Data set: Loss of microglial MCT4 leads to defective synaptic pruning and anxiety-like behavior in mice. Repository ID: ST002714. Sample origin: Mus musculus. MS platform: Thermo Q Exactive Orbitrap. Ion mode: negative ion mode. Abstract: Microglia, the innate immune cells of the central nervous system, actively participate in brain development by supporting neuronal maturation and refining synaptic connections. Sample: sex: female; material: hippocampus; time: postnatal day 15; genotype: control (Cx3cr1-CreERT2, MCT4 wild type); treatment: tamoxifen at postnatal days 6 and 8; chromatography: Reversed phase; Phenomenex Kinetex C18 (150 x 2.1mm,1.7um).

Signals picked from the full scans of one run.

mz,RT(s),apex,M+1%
147.945,111,1.7e4,-
211.046,111,1.6e4,-
211.928,111,1.5e4,-
194.923,111,1.3e4,-
313.862,111,1.2e4,-
261.025,111,9.9e3,-
278.039,111,9.2e3,-
132.055,111,9.2e3,-
112.050,111,8.2e3,-
84.989,111,8.1e3,-
568.268,111,7.4e4,-
295.086,111,6.4e4,12
141.091,111,2.1e4,-
135.970,111,1.9e4,-
132.866,111,1.8e4,-
153.923,111,1.7e4,-
219.087,111,1.3e4,-
215.092,111,1.2e4,-
514.022,111,1.1e4,-
211.127,111,1.1e4,-
194.905,111,9.5e3,-
119.034,111,3.3e4,-
119.016,111,8.4e3,-
208.109,112,8.9e4,-
208.104,112,4.1e4,-
321.174,112,2.6e4,-
283.191,112,2.5e4,-
127.896,112,2.0e4,-
182.988,112,1.6e4,-
105.959,112,1.5e4,-
134.864,112,1.1e4,-
346.050,112,9.9e3,-
116.034,112,5.8e3,-
555.272,112,6.9e4,-
183.010,112,2.4e4,-
323.168,112,2.3e4,-
238.097,112,1.6e4,-
257.175,112,1.5e4,-
361.062,112,1.1e4,-
273.075,112,7.2e3,-
